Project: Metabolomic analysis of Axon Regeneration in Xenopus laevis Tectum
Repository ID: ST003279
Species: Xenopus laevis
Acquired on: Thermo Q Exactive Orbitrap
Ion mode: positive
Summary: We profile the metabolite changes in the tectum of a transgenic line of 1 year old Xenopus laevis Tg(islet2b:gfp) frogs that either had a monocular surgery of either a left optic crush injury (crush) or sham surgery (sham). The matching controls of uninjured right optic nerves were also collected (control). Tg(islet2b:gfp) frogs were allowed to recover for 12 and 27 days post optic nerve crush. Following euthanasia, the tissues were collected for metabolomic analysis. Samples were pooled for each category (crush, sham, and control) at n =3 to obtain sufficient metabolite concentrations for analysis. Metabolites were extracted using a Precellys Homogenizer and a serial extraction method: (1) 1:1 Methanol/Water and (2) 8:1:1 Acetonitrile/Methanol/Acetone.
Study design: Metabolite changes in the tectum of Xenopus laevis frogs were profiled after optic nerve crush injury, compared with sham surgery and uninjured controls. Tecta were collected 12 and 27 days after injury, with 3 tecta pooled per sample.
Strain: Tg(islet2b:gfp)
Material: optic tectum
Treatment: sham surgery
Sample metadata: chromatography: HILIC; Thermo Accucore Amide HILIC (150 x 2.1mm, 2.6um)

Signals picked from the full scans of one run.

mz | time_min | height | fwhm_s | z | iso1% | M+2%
232.115 | 6.14 | 2.1e5 | 9 | 1 | 8 | -
255.156 | 6.14 | 1.8e5 | 5 | 1 | 10 | -
215.125 | 6.14 | 1.7e5 | 5 | 1 | 9 | -
116.107 | 6.14 | 1.5e5 | 5 | - | - | -
116.071 | 6.14 | 1.5e5 | 6 | - | - | -
318.291 | 6.14 | 1.5e5 | 5 | 1 | 17 | 21
121.016 | 6.14 | 1.4e5 | 3 | - | - | -
115.123 | 6.14 | 1.1e5 | 3 | - | - | -
250.200 | 6.14 | 9.8e4 | 5 | - | - | -
130.159 | 6.14 | 9.4e4 | 6 | - | - | -
125.107 | 6.14 | 8.8e4 | 6 | - | - | -
204.123 | 6.14 | 7.6e4 | 5 | - | - | -
113.107 | 6.15 | 6.3e5 | 6 | 1 | 7 | -
273.166 | 6.15 | 5.5e5 | 6 | 1 | 13 | -
242.050 | 6.15 | 2.6e5 | 6 | 1 | 8 | -
304.299 | 6.15 | 2.4e5 | 6 | 1 | 23 | -
256.299 | 6.15 | 2.3e5 | 6 | 1 | 20 | -
298.310 | 6.15 | 2.0e5 | 6 | 1 | 18 | -
217.104 | 6.15 | 1.9e5 | 6 | - | - | -
111.092 | 6.15 | 1.8e5 | 5 | 1 | 7 | -
332.330 | 6.15 | 1.7e5 | 6 | 1 | 31 | -
196.205 | 6.15 | 1.5e5 | 5 | 1 | 14 | -
202.180 | 6.15 | 1.3e5 | 6 | - | - | -
210.133 | 6.15 | 1.1e5 | 9 | 1 | 7 | -
81.045 | 6.15 | 8.5e4 | 6 | - | - | -
300.325 | 6.15 | 8.5e4 | 5 | - | - | -
222.169 | 6.15 | 7.0e4 | 9 | - | - | -
154.058 | 6.17 | 9.3e5 | 6 | - | - | -
75.100 | 6.17 | 3.1e5 | 5 | - | - | -
102.128 | 6.17 | 2.5e5 | 8 | 1 | 6 | 14
220.069 | 6.17 | 2.4e5 | 9 | - | - | -
100.112 | 6.17 | 2.3e5 | 6 | 1 | 8 | -
102.092 | 6.17 | 1.8e5 | 5 | - | - | -
95.061 | 6.17 | 1.5e5 | 5 | - | - | -
86.097 | 6.17 | 1.2e5 | 5 | - | - | -
97.076 | 6.17 | 1.1e5 | 5 | - | - | -
104.109 | 6.17 | 8.5e4 | 5 | - | - | -
331.208 | 6.17 | 6.9e4 | 18 | - | - | -
138.122 | 6.22 | 2.5e5 | 3 | - | - | -
105.110 | 6.29 | 7.4e5 | 10 | - | - | -
